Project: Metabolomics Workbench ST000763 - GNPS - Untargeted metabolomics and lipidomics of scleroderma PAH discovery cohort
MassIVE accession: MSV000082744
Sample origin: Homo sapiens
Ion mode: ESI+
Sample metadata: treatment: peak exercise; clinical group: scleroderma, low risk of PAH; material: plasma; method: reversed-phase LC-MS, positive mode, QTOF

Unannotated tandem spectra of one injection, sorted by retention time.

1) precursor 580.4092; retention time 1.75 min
m/z | 184.0730 | 504.3419 | 522.3535 | 580.4046
I(rel) | 12 | 6 | 100 | 17

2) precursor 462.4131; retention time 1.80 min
m/z | 83.0873 | 100.1122 | 281.1818 | 282.1813 | 324.9775 | 341.0225 | 342.1974 | 363.2944 | 402.1970 | 402.2430 | 417.2127 | 445.1155 | 445.2174 | 462.4142
I(rel) | 4 | 26 | 1 | 4 | 2 | 3 | 2 | 3 | 21 | 5 | 2 | 6 | 14 | 100

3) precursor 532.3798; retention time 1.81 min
m/z | 104.1076 | 146.9820 | 171.1003 | 227.1258 | 327.2534 | 327.2884 | 371.2422 | 473.2612 | 497.3456
I(rel) | 5 | 19 | 4 | 11 | 15 | 29 | 44 | 100 | 23

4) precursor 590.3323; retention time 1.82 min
m/z | 100.1140 | 165.0321 | 183.0409 | 229.0011 | 379.1106 | 417.1577 | 435.1672 | 491.2326 | 510.4355 | 590.3370
I(rel) | 6 | 4 | 5 | 19 | 6 | 3 | 100 | 24 | 5 | 54

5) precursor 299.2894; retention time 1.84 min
m/z | 57.0712 | 95.0851 | 96.9538 | 127.0835 | 130.9378 | 156.0978 | 187.0001 | 226.1608 | 243.0589 | 243.0683 | 255.0993 | 257.1141 | 281.1973 | 281.2462
I(rel) | 13 | 8 | 21 | 10 | 95 | 27 | 100 | 13 | 9 | 27 | 18 | 18 | 15 | 44

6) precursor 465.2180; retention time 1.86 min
m/z | 119.0852 | 131.0836 | 197.0752 | 220.1238 | 223.1458 | 235.1458 | 237.1623 | 259.0092 | 281.1060 | 299.1201 | 313.1358 | 331.1428 | 387.1853 | 465.2219
I(rel) | 7 | 9 | 10 | 44 | 14 | 100 | 42 | 13 | 13 | 18 | 16 | 54 | 9 | 49

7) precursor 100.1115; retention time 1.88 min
m/z | 53.0421 | 55.0576 | 83.0876 | 100.1141
I(rel) | 3 | 100 | 72 | 64

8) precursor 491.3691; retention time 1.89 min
m/z | 117.0102 | 147.0206 | 165.0324 | 183.0410 | 229.0026 | 379.1080 | 435.1680 | 491.3729
I(rel) | 5 | 3 | 7 | 10 | 39 | 7 | 100 | 12

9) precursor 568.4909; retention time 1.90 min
m/z | 184.0730 | 492.3453 | 510.3544
I(rel) | 12 | 7 | 100

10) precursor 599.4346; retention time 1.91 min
m/z | 59.0632 | 219.1746 | 319.1935 | 436.2520 | 470.2310 | 512.3695 | 526.2898 | 599.4323
I(rel) | 4 | 9 | 100 | 4 | 12 | 5 | 8 | 65

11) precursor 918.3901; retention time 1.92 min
m/z | 510.3528 | 521.1516 | 532.3459 | 594.1668 | 616.1746 | 638.1579 | 656.1804 | 856.5445 | 918.3853
I(rel) | 36 | 9 | 9 | 19 | 6 | 95 | 10 | 8 | 100

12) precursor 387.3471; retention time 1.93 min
m/z | 59.0652 | 88.1128 | 156.0696 | 173.1306 | 215.1407 | 327.0726 | 327.2149 | 387.3441
I(rel) | 8 | 10 | 25 | 21 | 12 | 100 | 24 | 8

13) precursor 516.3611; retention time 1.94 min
m/z | 100.1138 | 101.1128 | 104.1053 | 161.0176 | 327.2732 | 327.2901 | 401.0757 | 413.2591 | 417.1087 | 417.2097 | 457.2917 | 516.3627
I(rel) | 2 | 2 | 3 | 2 | 1 | 2 | 2 | 6 | 3 | 4 | 33 | 100

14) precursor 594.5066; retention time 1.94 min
m/z | 100.1128 | 104.1068 | 184.0726 | 279.2354 | 497.0881 | 534.2993 | 534.3530 | 541.4583 | 559.4645 | 576.3466 | 576.4667 | 577.4253 | 577.4689 | 594.5040
I(rel) | 20 | 5 | 100 | 5 | 7 | 8 | 5 | 20 | 51 | 9 | 21 | 4 | 6 | 85

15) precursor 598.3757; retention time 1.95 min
m/z | 104.1047 | 183.0091 | 184.0652 | 184.0760 | 281.1281 | 435.2347 | 457.2955 | 478.1856 | 510.3593 | 511.3376 | 511.3587 | 538.3499 | 581.1834 | 598.3832
I(rel) | 8 | 1 | 4 | 15 | 3 | 32 | 5 | 5 | 8 | 15 | 36 | 16 | 4 | 100

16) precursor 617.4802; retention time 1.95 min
m/z | 100.1117 | 104.1097 | 417.2545 | 452.2106 | 473.2592 | 498.1492 | 499.1620 | 518.2470 | 532.3297 | 557.1613 | 558.1657 | 599.4647 | 615.2206 | 617.4709
I(rel) | 2 | 2 | 2 | 2 | 12 | 3 | 6 | 2 | 31 | 2 | 19 | 6 | 2 | 100

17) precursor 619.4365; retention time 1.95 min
m/z | 88.0776 | 88.1122 | 89.1159 | 119.0876 | 120.0874 | 492.3584 | 532.2748 | 534.3300 | 559.1797 | 559.1993 | 559.2604 | 560.1608 | 560.1797 | 619.4340
I(rel) | 1 | 5 | 1 | 3 | 1 | 1 | 5 | 2 | 1 | 1 | 1 | 2 | 2 | 100

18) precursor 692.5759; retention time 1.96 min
m/z | 100.1115 | 184.0715 | 277.2233 | 403.3671 | 532.3401 | 575.4253 | 630.2889 | 630.3154 | 632.2833 | 632.3032 | 632.4246 | 634.4159 | 674.4109 | 692.5764
I(rel) | 17 | 5 | 2 | 3 | 3 | 4 | 2 | 7 | 3 | 2 | 2 | 5 | 3 | 100

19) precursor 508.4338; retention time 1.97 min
m/z | 83.0886 | 100.1132 | 104.1082 | 125.0006 | 184.0722 | 322.0358 | 323.0360 | 378.0988 | 379.0948 | 434.1536 | 435.1591 | 448.2785 | 491.2202 | 508.4343
I(rel) | 3 | 38 | 23 | 3 | 13 | 4 | 4 | 5 | 14 | 7 | 26 | 5 | 33 | 100

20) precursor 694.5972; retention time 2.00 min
m/z | 100.1121 | 184.0726 | 577.4792 | 579.5326 | 634.4410 | 694.5922
I(rel) | 9 | 100 | 6 | 36 | 5 | 78

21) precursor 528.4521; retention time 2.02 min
m/z | 89.0605 | 133.0860 | 134.0892 | 135.0900 | 177.1122 | 178.1132 | 327.2025 | 328.2038 | 329.2066 | 455.1344 | 468.1592 | 469.2685 | 511.1890 | 511.4064
I(rel) | 29 | 33 | 13 | 10 | 20 | 7 | 31 | 91 | 100 | 16 | 7 | 25 | 51 | 34

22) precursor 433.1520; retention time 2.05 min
m/z | 57.0732 | 147.0211 | 147.1157 | 159.0818 | 175.0153 | 215.1411 | 223.0514 | 244.9957 | 271.2052 | 279.1129 | 321.0292 | 335.1780 | 377.0921 | 433.1530
I(rel) | 1 | 2 | 4 | 2 | 1 | 5 | 6 | 7 | 4 | 6 | 14 | 9 | 25 | 100

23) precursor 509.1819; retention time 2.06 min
m/z | 223.0445 | 223.0568 | 241.0565 | 279.1148 | 321.0224 | 323.0338 | 379.0890 | 380.1003 | 397.0628 | 436.1564 | 453.1213 | 492.2140 | 492.2382 | 509.1828
I(rel) | 6 | 4 | 7 | 4 | 5 | 8 | 7 | 6 | 7 | 6 | 27 | 15 | 7 | 100

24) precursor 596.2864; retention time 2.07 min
m/z | 88.0772 | 88.1135 | 499.0851 | 536.2824 | 552.1888 | 560.4855 | 561.4725 | 577.4853
I(rel) | 46 | 100 | 4 | 12 | 4 | 25 | 17 | 17

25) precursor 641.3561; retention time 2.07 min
m/z | 111.0922 | 531.2678 | 537.0966 | 581.3597 | 641.3557
I(rel) | 55 | 5 | 10 | 5 | 100

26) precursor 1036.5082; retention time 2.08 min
m/z | 119.0859 | 397.1998 | 531.2719 | 548.2960 | 1036.5050
I(rel) | 4 | 6 | 100 | 43 | 27

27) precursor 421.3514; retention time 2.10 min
m/z | 59.0629 | 84.0819 | 89.0551 | 89.0627 | 133.0894 | 155.0107 | 177.1087 | 239.1488 | 257.0025 | 300.9979 | 314.0121 | 361.2137 | 379.2088 | 403.3260
I(rel) | 15 | 31 | 14 | 18 | 33 | 6 | 13 | 100 | 80 | 17 | 25 | 59 | 9 | 58

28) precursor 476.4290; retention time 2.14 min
m/z | 100.1128 | 295.1927 | 296.1966 | 355.2148 | 355.2472 | 356.2183 | 356.2482 | 393.2272 | 416.2861 | 459.2772 | 476.4278
I(rel) | 21 | 40 | 67 | 9 | 3 | 31 | 5 | 2 | 3 | 3 | 100

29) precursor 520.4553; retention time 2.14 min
m/z | 100.1127 | 104.1109 | 184.0720 | 240.1647 | 313.1196 | 447.1970 | 460.1968 | 467.3942 | 502.3190 | 502.3666 | 503.2516 | 503.3086 | 503.3891 | 520.4559
I(rel) | 21 | 2 | 12 | 2 | 3 | 5 | 6 | 3 | 4 | 3 | 12 | 3 | 2 | 100

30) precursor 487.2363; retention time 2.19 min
m/z | 151.0522 | 197.0100 | 197.0166 | 217.0915 | 217.1033 | 235.1085 | 281.0689 | 430.0942 | 446.1258 | 487.2359
I(rel) | 8 | 1 | 1 | 6 | 10 | 27 | 19 | 4 | 4 | 100

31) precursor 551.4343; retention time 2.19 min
m/z | 119.0853 | 120.0888 | 295.1927 | 399.2108 | 491.3377 | 534.2825 | 551.4344
I(rel) | 10 | 6 | 100 | 3 | 3 | 54 | 62

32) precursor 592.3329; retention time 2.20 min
m/z | 59.0636 | 279.2355 | 295.1898 | 340.2559 | 461.3636 | 532.1341 | 532.3369 | 539.4483 | 551.1518 | 551.2440 | 551.4149 | 551.4355 | 557.4442 | 592.3330
I(rel) | 5 | 2 | 10 | 3 | 3 | 5 | 5 | 4 | 2 | 4 | 4 | 10 | 7 | 100

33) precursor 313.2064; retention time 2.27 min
m/z | 91.0555 | 149.0219 | 205.0828 | 205.0972 | 239.0774 | 271.9440 | 295.1901
I(rel) | 82 | 100 | 15 | 4 | 5 | 3 | 32

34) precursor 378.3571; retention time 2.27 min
m/z | 100.1124 | 151.0968 | 201.0427 | 256.9622 | 257.9655 | 279.0930 | 295.1684 | 295.2150 | 296.1931 | 313.0034 | 319.1889 | 333.3022 | 336.1881 | 378.3545
I(rel) | 14 | 5 | 9 | 3 | 5 | 100 | 7 | 4 | 4 | 3 | 6 | 8 | 6 | 57

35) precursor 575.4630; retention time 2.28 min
m/z | 59.0630 | 411.1682 | 413.1094 | 455.1382 | 455.2010 | 461.3530 | 487.2772 | 539.4264 | 540.2322 | 540.2830 | 546.3380 | 546.3568 | 557.4388 | 575.4680
I(rel) | 11 | 21 | 23 | 10 | 32 | 12 | 8 | 11 | 46 | 8 | 8 | 16 | 11 | 100

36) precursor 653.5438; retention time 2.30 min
m/z | 59.0627 | 184.0718 | 525.3722 | 593.2994 | 618.4572 | 636.2856 | 636.3720 | 653.5422
I(rel) | 10 | 1 | 1 | 1 | 1 | 1 | 1 | 100

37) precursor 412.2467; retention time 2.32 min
m/z | 83.0863 | 100.1123 | 412.2476
I(rel) | 10 | 100 | 84

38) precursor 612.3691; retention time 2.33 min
m/z | 100.1145 | 279.2315 | 391.3542 | 405.3707 | 435.3433 | 449.2658 | 524.3712 | 525.3688 | 541.4750 | 552.3533 | 559.4677 | 577.4816 | 595.4885 | 612.3626
I(rel) | 6 | 9 | 5 | 8 | 7 | 7 | 5 | 14 | 6 | 4 | 25 | 53 | 42 | 100

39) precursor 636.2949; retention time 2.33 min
m/z | 60.0798 | 86.0945 | 100.1077 | 100.1171 | 123.1159 | 184.0730 | 433.1521 | 554.2529 | 619.3020 | 636.2977
I(rel) | 1 | 1 | 5 | 7 | 1 | 22 | 13 | 5 | 2 | 100

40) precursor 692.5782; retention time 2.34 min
m/z | 100.1128 | 184.0726 | 524.3690 | 541.3040 | 546.3705 | 575.4677 | 593.4110 | 593.4827 | 632.3163 | 632.4106 | 633.4432 | 634.4512 | 675.3876 | 692.5788
I(rel) | 13 | 7 | 1 | 1 | 2 | 3 | 1 | 3 | 1 | 2 | 2 | 1 | 5 | 100

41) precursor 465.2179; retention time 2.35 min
m/z | 119.0854 | 131.0850 | 197.0708 | 220.1271 | 222.1425 | 223.1500 | 225.0699 | 235.1507 | 237.1666 | 281.1124 | 313.1421 | 331.1453 | 361.2012 | 465.2160
I(rel) | 11 | 4 | 6 | 42 | 5 | 28 | 11 | 100 | 17 | 12 | 7 | 84 | 15 | 31

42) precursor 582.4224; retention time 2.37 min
m/z | 184.0730 | 506.3593 | 524.3699 | 582.4222
I(rel) | 11 | 7 | 100 | 13

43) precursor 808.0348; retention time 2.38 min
m/z | 487.2774 | 546.3519 | 808.0325
I(rel) | 27 | 100 | 26

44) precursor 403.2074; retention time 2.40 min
m/z | 321.2094 | 343.1923 | 343.2081 | 403.2123
I(rel) | 19 | 12 | 4 | 100

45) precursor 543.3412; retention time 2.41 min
m/z | 104.1064 | 162.9491 | 240.0960 | 341.3066 | 447.2134 | 447.2816 | 459.2077 | 459.2176 | 483.1817 | 506.3023 | 506.3631 | 513.8103 | 541.6052 | 543.3426
I(rel) | 7 | 2 | 3 | 4 | 3 | 3 | 3 | 4 | 2 | 5 | 12 | 3 | 2 | 100

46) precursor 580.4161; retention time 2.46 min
m/z | 147.1135 | 184.0719 | 215.1764 | 369.3511 | 459.2155 | 464.2420 | 520.2703 | 524.3582 | 580.4119
I(rel) | 4 | 3 | 3 | 100 | 25 | 6 | 51 | 4 | 38

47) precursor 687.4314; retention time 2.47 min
m/z | 184.0721 | 185.0801 | 482.3747 | 504.3385 | 570.4047 | 572.4037 | 625.4520 | 626.4559 | 627.2891 | 627.3113 | 627.4032 | 627.4509 | 670.3813 | 670.4846
I(rel) | 45 | 10 | 6 | 5 | 12 | 10 | 18 | 29 | 9 | 7 | 7 | 100 | 5 | 9

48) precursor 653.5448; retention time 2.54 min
m/z | 59.0627 | 88.0774 | 100.1113 | 123.0913 | 184.0746 | 525.1790 | 581.2391 | 636.3732 | 637.2994 | 638.2922 | 653.5403
I(rel) | 14 | 4 | 2 | 3 | 5 | 9 | 23 | 3 | 55 | 5 | 100

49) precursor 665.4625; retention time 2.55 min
m/z | 83.0879 | 100.1136 | 184.0745 | 219.1705 | 447.1597 | 447.1723 | 561.2391 | 581.2622 | 582.2383 | 637.2888 | 637.3156 | 638.3065 | 654.3110 | 665.4586
I(rel) | 1 | 20 | 3 | 1 | 1 | 1 | 2 | 1 | 1 | 3 | 1 | 4 | 2 | 100

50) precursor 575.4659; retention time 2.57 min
m/z | 83.0840 | 84.0821 | 119.0832 | 175.1478 | 279.2259 | 403.3514 | 425.3327 | 459.3877 | 461.3644 | 515.3353 | 521.4315 | 537.3369 | 557.4535 | 575.4620
I(rel) | 5 | 3 | 4 | 10 | 4 | 20 | 7 | 6 | 11 | 15 | 10 | 8 | 34 | 100

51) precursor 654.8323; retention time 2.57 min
m/z | 337.0236 | 393.0856 | 525.1796 | 581.2411 | 582.2446 | 637.3028 | 638.3077
I(rel) | 4 | 4 | 14 | 48 | 10 | 100 | 29

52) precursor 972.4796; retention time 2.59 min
m/z | 581.2413 | 637.3040 | 654.3299 | 972.4771
I(rel) | 14 | 100 | 28 | 21

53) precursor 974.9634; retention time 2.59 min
m/z | 581.2407 | 637.3029 | 638.3049 | 639.3075 | 640.3098 | 654.3301 | 659.2844 | 966.4423 | 974.9529
I(rel) | 12 | 100 | 9 | 6 | 4 | 18 | 74 | 3 | 67

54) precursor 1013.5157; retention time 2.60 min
m/z | 581.2425 | 637.3043 | 654.3304 | 736.4102 | 974.9216 | 1013.5167
I(rel) | 14 | 100 | 21 | 94 | 6 | 35

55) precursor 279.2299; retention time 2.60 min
m/z | 67.0565 | 98.9760 | 149.0232 | 158.9962 | 159.0327 | 171.0367 | 173.0497 | 177.0460 | 201.0452 | 205.0872 | 219.0172 | 219.0536 | 219.0916 | 279.2267
I(rel) | 4 | 100 | 58 | 54 | 68 | 5 | 8 | 4 | 68 | 4 | 6 | 26 | 15 | 19

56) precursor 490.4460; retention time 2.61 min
m/z | 55.0615 | 83.0854 | 100.1136 | 309.2101 | 310.2135 | 369.2400 | 370.2347 | 391.2905 | 407.2338 | 430.2482 | 490.4427
I(rel) | 1 | 3 | 24 | 6 | 15 | 2 | 4 | 2 | 2 | 1 | 100

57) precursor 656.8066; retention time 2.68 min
m/z | 59.0626 | 525.1825 | 526.1819 | 527.1802 | 581.2418 | 582.2372 | 583.2464 | 637.3046 | 638.3115 | 639.3101 | 640.3094 | 656.8034
I(rel) | 10 | 3 | 4 | 8 | 10 | 8 | 28 | 28 | 4 | 100 | 6 | 7

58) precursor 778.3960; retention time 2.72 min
m/z | 616.1714 | 617.1721 | 619.1541 | 619.1966 | 627.2757 | 674.2191 | 716.3102 | 716.3216 | 718.1924 | 718.2497 | 737.2658 | 761.3607 | 761.3884 | 778.3875
I(rel) | 100 | 31 | 19 | 10 | 15 | 38 | 11 | 17 | 15 | 13 | 9 | 36 | 19 | 98

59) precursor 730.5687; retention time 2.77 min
m/z | 59.0640 | 89.0622 | 184.0726 | 199.1392 | 353.2223 | 641.4512 | 670.3235 | 670.3898 | 670.4138 | 672.4209 | 713.4865 | 713.5308 | 713.5475 | 730.5612
I(rel) | 2 | 1 | 26 | 4 | 2 | 4 | 3 | 5 | 2 | 7 | 8 | 8 | 4 | 100

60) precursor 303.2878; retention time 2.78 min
m/z | 88.1108 | 107.0687 | 138.9695 | 154.9168 | 180.9755 | 181.0144 | 187.1459 | 202.0476 | 220.1037 | 221.1278 | 243.0187 | 261.1345 | 261.1697 | 285.1810
I(rel) | 50 | 28 | 100 | 23 | 37 | 78 | 25 | 26 | 20 | 27 | 29 | 37 | 30 | 90
